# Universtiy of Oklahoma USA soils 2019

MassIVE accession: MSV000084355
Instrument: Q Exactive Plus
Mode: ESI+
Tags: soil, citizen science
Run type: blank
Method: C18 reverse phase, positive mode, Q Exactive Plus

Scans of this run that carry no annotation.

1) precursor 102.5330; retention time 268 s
tall, > 50 %:
56.965
medium, 15–50 %:
79.018 88.024
short, ≤ 15 %:
70.013

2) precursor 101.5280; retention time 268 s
tall, > 50 %:
56.965 79.018
medium, 15–50 %:
70.013 88.024

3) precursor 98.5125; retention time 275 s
tall, > 50 %:
56.965

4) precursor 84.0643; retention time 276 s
tall, > 50 %:
56.050

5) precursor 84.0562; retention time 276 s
tall, > 50 %:
56.050 84.056

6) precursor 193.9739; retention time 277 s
tall, > 50 %:
135.044
medium, 15–50 %:
58.066 107.049

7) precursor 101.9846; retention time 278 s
tall, > 50 %:
56.965 79.018
medium, 15–50 %:
88.024
short, ≤ 15 %:
70.013

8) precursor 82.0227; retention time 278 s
tall, > 50 %:
56.965
short, ≤ 15 %:
58.505 67.511 71.319 76.516 79.018

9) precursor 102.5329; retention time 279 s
tall, > 50 %:
56.966
medium, 15–50 %:
79.018 88.024
short, ≤ 15 %:
70.013

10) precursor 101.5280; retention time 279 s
tall, > 50 %:
56.965 79.018
medium, 15–50 %:
70.013 88.024

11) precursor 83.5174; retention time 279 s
tall, > 50 %:
56.050
medium, 15–50 %:
55.055 65.675

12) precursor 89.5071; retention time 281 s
tall, > 50 %:
72.081
medium, 15–50 %:
61.029
short, ≤ 15 %:
70.066 72.045

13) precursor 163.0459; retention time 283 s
tall, > 50 %:
140.030 163.046
medium, 15–50 %:
139.982
short, ≤ 15 %:
80.946 84.960 105.034 116.966 122.019 138.034

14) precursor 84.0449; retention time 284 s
tall, > 50 %:
84.045
medium, 15–50 %:
56.050

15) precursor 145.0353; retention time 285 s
tall, > 50 %:
122.019
short, ≤ 15 %:
60.987 78.997 97.008 104.009 145.035

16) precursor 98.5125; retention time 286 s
tall, > 50 %:
56.965

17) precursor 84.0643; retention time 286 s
tall, > 50 %:
56.050

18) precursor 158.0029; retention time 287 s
tall, > 50 %:
97.008 102.092 125.003
medium, 15–50 %:
57.071 78.998 106.992
short, ≤ 15 %:
112.112 120.023 130.008 148.018

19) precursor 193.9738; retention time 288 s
tall, > 50 %:
135.044
medium, 15–50 %:
58.066 107.049

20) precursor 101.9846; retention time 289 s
tall, > 50 %:
56.965 79.018
medium, 15–50 %:
88.024
short, ≤ 15 %:
70.013

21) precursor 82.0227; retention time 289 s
tall, > 50 %:
56.965

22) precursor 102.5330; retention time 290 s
tall, > 50 %:
56.965
medium, 15–50 %:
70.013 79.018 88.023

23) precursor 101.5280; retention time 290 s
tall, > 50 %:
56.965 79.018
medium, 15–50 %:
70.013 88.024

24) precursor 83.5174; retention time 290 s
tall, > 50 %:
56.050
medium, 15–50 %:
52.077 52.081 55.055 57.023

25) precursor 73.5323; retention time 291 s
tall, > 50 %:
56.050
medium, 15–50 %:
57.034 71.300
short, ≤ 15 %:
55.055 60.296 65.604

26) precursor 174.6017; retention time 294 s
tall, > 50 %:
84.960
medium, 15–50 %:
58.961 92.950 99.987 113.964 122.019 148.088
short, ≤ 15 %:
56.965 102.971 123.023 141.959 151.017 159.969 163.094

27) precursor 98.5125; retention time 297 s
tall, > 50 %:
56.965

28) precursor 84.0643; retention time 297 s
tall, > 50 %:
56.050

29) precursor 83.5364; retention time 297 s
tall, > 50 %:
56.050
medium, 15–50 %:
53.220 54.176 71.339

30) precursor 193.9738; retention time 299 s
tall, > 50 %:
135.044
medium, 15–50 %:
58.066 107.049
